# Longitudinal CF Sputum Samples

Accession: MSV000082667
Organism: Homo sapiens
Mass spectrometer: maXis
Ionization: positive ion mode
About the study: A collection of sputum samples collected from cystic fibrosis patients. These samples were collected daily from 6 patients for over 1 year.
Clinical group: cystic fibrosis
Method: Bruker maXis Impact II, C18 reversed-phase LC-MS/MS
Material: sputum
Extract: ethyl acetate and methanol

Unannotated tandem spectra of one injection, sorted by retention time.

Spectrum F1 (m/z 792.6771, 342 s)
strong (>30%): 86.092 129.100 136.074 253.165 670.368 670.872 751.905
medium (5-30%): 84.076 87.095 104.049 110.067 120.077 130.102 185.092 203.102 211.146 221.113 254.167 260.142 370.173 498.304 499.307 505.793 506.289 613.370 634.384 634.880 657.706 661.349 661.859 663.368 663.707 671.374 671.873 752.402 752.899

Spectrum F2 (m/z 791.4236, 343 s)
strong (>30%): 86.092 120.077 129.100 136.073 670.370 670.872
medium (5-30%): 70.060 74.054 84.076 102.050 104.049 113.067 130.101 203.101 215.134 221.112 229.123 253.166 254.172 260.145 270.191 448.274 457.285 498.305 500.284 505.790 506.292 613.364 621.854 634.376 634.876 671.381 671.868 737.899 751.907 752.409

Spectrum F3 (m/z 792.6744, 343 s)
strong (>30%): 86.092 120.076 129.099 498.305 670.372 670.872
medium (5-30%): 70.060 74.054 84.075 102.051 104.049 130.102 136.073 183.150 185.104 203.101 221.114 229.154 231.098 253.166 260.143 270.192 457.783 499.307 505.791 506.294 634.384 634.879 648.366 663.375 664.038 671.376 671.873 751.900 752.402 752.906

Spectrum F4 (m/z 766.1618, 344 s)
strong (>30%): 84.076 86.091 120.077 129.099 136.073 670.371 670.872 671.374
medium (5-30%): 84.041 104.049 119.044 130.102 185.101 187.143 203.104 207.112 231.097 251.105 253.169 270.189 448.772 469.797 481.274 497.276 498.303 499.307 505.788 506.287 634.375 634.879 661.871 671.877 738.408 751.900 752.410 752.907

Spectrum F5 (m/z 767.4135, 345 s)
strong (>30%): 86.092 120.078 129.100 136.071 670.371 670.871 671.373 751.900
medium (5-30%): 84.077 104.050 110.066 207.115 217.137 253.165 260.144 270.185 469.799 470.307 498.306 505.801 506.296 611.388 621.873 634.384 634.884 648.866 661.852 663.702 666.320 671.873 672.380 682.425 737.909 752.404 752.904 753.400

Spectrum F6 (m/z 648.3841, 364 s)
strong (>30%): 86.092 229.154
medium (5-30%): 70.061 143.114 145.059 171.112 202.082 226.083 228.133 230.156 243.134 244.094 270.145 284.198 285.155 287.174 315.170 339.175 344.191 354.182 357.176 372.192 383.225 428.252 457.274 458.284 470.258 485.274 570.369
weak (<5%): 183.114 288.177 342.241 398.236 440.245 527.284 640.367

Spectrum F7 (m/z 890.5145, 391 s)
strong (>30%): 229.154
medium (5-30%): 70.060 86.093 202.082 230.158 259.103 284.199 327.161 344.195 372.188 485.273 598.360 640.367
weak (<5%): 84.076 243.137 244.091 260.109 285.156 315.168 328.170 357.180 440.252 470.263 527.282 641.378 686.333

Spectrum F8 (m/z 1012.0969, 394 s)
strong (>30%): 86.091 227.103 299.172 340.187 457.268
medium (5-30%): 101.066 129.101 186.086 199.108 215.137 231.169 243.141 254.153 271.174 281.162 282.140 300.177 341.184 342.200 356.231 357.249 367.236 439.250 455.296 458.269 509.279 510.260 527.275 568.380 570.348 571.352 579.280 597.293 709.396 726.453 839.532

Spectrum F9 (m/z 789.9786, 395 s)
strong (>30%): 229.154
medium (5-30%): 70.061 86.093 143.116 171.110 193.083 195.102 197.078 230.159 239.183 284.194 342.252 357.177 372.191 400.261 425.213 428.256 437.194 467.260 598.354 640.370 753.456

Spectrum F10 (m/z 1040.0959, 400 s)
strong (>30%): 229.154
medium (5-30%): 86.091 230.156 243.133 299.175 357.176 598.362 625.349 640.373 670.349
weak (<5%): 70.061 186.083 200.138 254.149 285.152 315.166 372.194 383.173 386.201 468.249 470.265 527.284 549.303 557.269 634.861 642.355 753.452 783.444

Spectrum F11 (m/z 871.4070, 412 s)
strong (>30%): 282.277 437.195 453.167
medium (5-30%): 119.082 129.098 137.055 253.105 264.272 265.133 269.138 283.283 438.198 439.206 444.336 454.169 455.169 455.216 455.252 459.213 462.339
weak (<5%): 86.091 129.049 255.117 457.201

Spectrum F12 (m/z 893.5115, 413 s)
strong (>30%): 229.154
medium (5-30%): 70.060 86.092 143.115 171.110 230.159 242.148 243.133 244.093 284.197 342.239 357.178 437.195 470.258 485.272 499.292 640.367 785.419
weak (<5%): 200.138 202.079 228.132 240.135 287.136 287.172 315.167 327.169 358.181 368.192 372.193 386.203 398.239 527.270 578.799 579.307 598.359 768.392

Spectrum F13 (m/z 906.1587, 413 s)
strong (>30%): 86.092 143.115 171.112 229.154
medium (5-30%): 144.116 183.115 186.084 197.129 211.179 216.094 230.154 240.132 242.150 255.106 287.137 297.160 301.189 311.166 358.210 368.193 386.205 437.191 453.281 481.266 490.293
weak (<5%): 172.112 284.163 299.172 341.178 363.174 430.231 438.196 471.292 499.281 837.960 881.453

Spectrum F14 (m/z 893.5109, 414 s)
strong (>30%): 86.092 229.154
medium (5-30%): 70.060 143.115 171.111 230.158 243.134 284.198 285.158 315.167 357.178 386.207 485.271 640.369 785.412
weak (<5%): 200.139 202.081 228.133 239.177 242.150 244.092 259.102 287.171 299.173 372.186 398.240 428.254 457.279 467.263 470.259 510.259 527.284 578.802 598.355 623.337 753.449

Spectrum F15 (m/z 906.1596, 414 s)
strong (>30%): 86.091 143.116 171.111 229.154
medium (5-30%): 70.059 129.062 173.126 186.086 198.085 213.119 216.099 230.156 240.134 242.148 271.177 284.152 287.134 299.172 311.169 329.187 342.239 357.175 358.209 368.194 386.203 481.279
weak (<5%): 144.112 197.126 258.142 340.203 341.183 395.214 437.195 453.286 454.283 808.945

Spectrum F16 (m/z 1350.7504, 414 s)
strong (>30%): 229.154
medium (5-30%): 230.158 342.238 357.176 456.286 470.265 471.287 499.284 582.326 585.330 600.339 640.367 698.410 720.394 785.412 868.508 880.491 890.502 898.502 899.499 1225.700 1236.181 1236.666 1237.170 1237.688 1350.741
weak (<5%): 368.192 623.332 641.366 714.371 768.399 881.474 985.530 1068.610 1180.135 1225.186

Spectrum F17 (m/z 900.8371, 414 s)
strong (>30%): 143.115 229.154
medium (5-30%): 70.061 86.091 171.112 216.095 230.157 242.148 259.107 299.172 357.176 358.207 386.205
weak (<5%): 129.064 197.077 228.136 240.139 243.133 244.092 255.105 284.200 300.173 342.239 344.192 359.195 368.198 400.262 453.286 467.258 470.259 471.297 487.245 499.283 527.285 600.338 785.410

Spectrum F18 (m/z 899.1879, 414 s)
strong (>30%): 86.091 229.154
medium (5-30%): 70.061 143.116 171.110 202.079 216.098 230.155 239.176 242.152 386.199 470.257 481.280 485.276 544.269
weak (<5%): 87.098 200.139 211.180 243.133 287.174 311.177 342.238 357.174 358.210 368.195 428.262 457.265 487.254 499.279 578.804 598.354 600.330 640.368 711.429 785.402 890.495

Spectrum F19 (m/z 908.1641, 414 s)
strong (>30%): 86.092 143.115 171.111 229.155
medium (5-30%): 123.040 144.121 158.090 172.112 183.148 186.086 216.098 230.157 242.150 255.110 259.102 284.160 287.134 299.171 311.176 329.180 341.196 342.247 358.211 359.209 367.241 368.197 386.203 400.220 481.280 482.283 487.255 499.288
weak (<5%): 87.094 266.147 301.190 582.323

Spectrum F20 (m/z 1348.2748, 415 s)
strong (>30%): 229.155
medium (5-30%): 86.092 230.159 342.245 357.175 470.257 471.266 499.281 527.284 585.322 600.327 640.369 698.406 714.383 720.382 768.396 785.410 890.494 898.510 1180.128 1236.182 1236.681 1237.168
weak (<5%): 228.132 400.219 456.284 481.268 487.249 696.362 699.420 721.378 786.424 985.506 1226.173 1237.686 1269.683

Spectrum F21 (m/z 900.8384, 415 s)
strong (>30%): 86.092 229.153
medium (5-30%): 70.061 137.055 143.115 171.110 183.148 216.099 230.158 242.148 243.135 284.199 287.134 297.156 323.175 327.167 357.180 358.205 386.206 467.271 485.271 509.247 640.370
weak (<5%): 198.085 244.092 258.147 271.177 344.189 393.219 412.199 454.279 469.242 482.261 499.296 785.416 890.506

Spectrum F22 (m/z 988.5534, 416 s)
strong (>30%): 229.155
medium (5-30%): 86.092 87.051 230.156 244.093 259.101 299.174 315.169 343.159 357.176 372.187 383.224 413.243 428.244 456.245 467.272 470.261 485.272 527.279 598.349 640.364 671.344 711.438 721.367 721.874
weak (<5%): 70.059 157.092 172.072 228.133 285.164 369.170 414.211 584.297 612.378 635.827 885.460

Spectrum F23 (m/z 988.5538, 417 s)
strong (>30%): 229.154
medium (5-30%): 86.092 199.105 202.079 228.135 230.155 240.134 256.125 257.133 259.102 284.198 341.223 344.188 353.199 357.175 428.251 438.230 440.256 441.249 456.246 470.267 485.264 485.294 499.286 510.276 527.283 535.775 584.299 598.355 624.321 640.371 641.361 721.367 721.873 753.457 777.913

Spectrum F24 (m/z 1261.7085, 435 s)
strong (>30%): 229.155 609.335
medium (5-30%): 214.118 230.158 282.181 328.163 342.240 357.180 396.230 470.266 479.227 495.296 496.250 497.257 581.345 592.309 610.341 611.346 623.334 640.375 753.448 819.464 906.508 1067.615
weak (<5%): 169.096 212.098 329.166 413.247 442.262 510.264 538.310 585.323 666.385 711.435 737.424 945.015

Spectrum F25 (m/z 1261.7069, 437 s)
strong (>30%): 229.155 609.333 610.334
medium (5-30%): 86.090 214.116 228.130 230.157 254.188 283.137 328.163 329.156 342.232 357.181 396.225 428.254 470.272 485.275 494.329 496.254 497.232 527.283 581.339 585.324 592.311 598.357 611.336 640.367 698.414 781.427 819.476 906.506 1067.601
weak (<5%): 471.257 666.384 1022.595

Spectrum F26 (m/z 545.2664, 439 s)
strong (>30%): 184.073
medium (5-30%): 79.049 86.093 91.050 93.067 95.083 120.962 123.040 124.997 133.098 137.051 139.008 185.076 195.099 203.177 207.998 337.270 361.274 362.278
weak (<5%): 109.099 121.094

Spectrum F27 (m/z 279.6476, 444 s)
strong (>30%): 86.092 104.104 124.997 184.073 240.098
medium (5-30%): 87.095 110.974 112.986 118.918 130.999 136.929 154.941 162.945 163.009 166.061 180.957 181.024 192.959 198.968 210.967 216.978 221.082 240.031 241.099
weak (<5%): 98.976 123.039 149.030 158.041 239.101 257.106

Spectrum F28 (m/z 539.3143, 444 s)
strong (>30%): 146.979 184.072 337.275 483.251
medium (5-30%): 86.091 95.081 104.103 109.098 175.145 240.100 263.237 338.279 359.259 473.197 484.253
weak (<5%): 81.065 121.099 123.114 124.995 147.116 164.990 319.191 337.213 360.266

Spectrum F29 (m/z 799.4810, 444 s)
strong (>30%): 104.104 146.979 184.072 337.276 483.249 539.318 542.320 543.325
medium (5-30%): 86.091 123.036 161.127 223.093 240.098 311.146 321.169 337.204 338.276 359.263 371.180 371.675 372.188 439.195 473.205 484.256 485.256 507.253 509.777 520.344 539.814 540.311 544.323 566.320 682.288 799.480

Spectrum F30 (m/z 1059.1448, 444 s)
strong (>30%): 184.071 483.250 520.341 542.325
medium (5-30%): 86.091 146.981 337.276 358.177 484.257 521.341 539.310 543.328 544.338 545.351
weak (<5%): 104.101 185.073 202.081 212.101 240.100 338.279 539.815 567.329 798.974 799.488

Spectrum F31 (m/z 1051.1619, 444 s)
strong (>30%): 184.071 358.171 520.342 542.321
medium (5-30%): 86.094 104.102 146.980 147.074 185.075 202.082 212.102 244.109 259.107 261.122 276.135 337.275 341.146 344.186 359.176 372.188 471.261 483.251 484.250 507.260 521.341 539.318 539.804 543.322 544.331 552.331 566.326
weak (<5%): 326.182 564.347 777.439

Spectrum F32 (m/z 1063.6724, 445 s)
strong (>30%): 184.072
medium (5-30%): 185.076 520.341 521.349 542.321 544.342 545.346
weak (<5%): 483.246 566.319

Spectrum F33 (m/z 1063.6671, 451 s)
strong (>30%): 104.103 184.072 520.340 521.347 542.322 544.341
medium (5-30%): 483.248 484.260 526.328 543.327 545.342 546.343 566.321 1063.682
weak (<5%): 185.080 507.247 522.343 527.343

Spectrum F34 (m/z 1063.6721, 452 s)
strong (>30%): 104.104 184.072 520.342 544.340
medium (5-30%): 86.095 258.103 483.253 521.344 542.323 545.341 546.346 566.322 567.336
weak (<5%): 211.089 507.254 531.245 558.357

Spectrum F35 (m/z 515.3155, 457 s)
strong (>30%): 146.979 313.274 459.248
medium (5-30%): 86.091 104.104 184.073 240.099 257.249 314.278 460.258
weak (<5%): 95.085 109.097 111.076 123.041 123.112 212.053 239.243 359.184

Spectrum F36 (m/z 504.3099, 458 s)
strong (>30%): 363.292
medium (5-30%): 93.066 95.081 107.082 109.095 121.098 147.112 163.146 175.148 184.070 332.299 364.293
weak (<5%): 135.116

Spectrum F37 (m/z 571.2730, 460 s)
strong (>30%): 146.980 184.071 363.291
medium (5-30%): 86.092 121.058 123.040 123.080 137.055 181.081 193.084 221.116 253.105 280.128 309.168 324.154 364.291 385.276 509.263 510.268 568.335
weak (<5%): 109.097 255.118 267.120 387.294

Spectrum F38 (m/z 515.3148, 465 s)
strong (>30%): 104.103 459.250
medium (5-30%): 86.092 146.979 184.073 313.275 460.251 478.328
weak (<5%): 105.106 314.277

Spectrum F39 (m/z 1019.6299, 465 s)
strong (>30%): 184.072 496.341
medium (5-30%): 104.103 459.249 478.336 497.344 518.323 519.327
weak (<5%): 339.291 460.251 479.332 498.346

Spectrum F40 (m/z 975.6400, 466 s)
strong (>30%): 496.340
medium (5-30%): 104.104 184.072 339.290 459.246 497.345 502.289
weak (<5%): 478.331 498.349 518.320
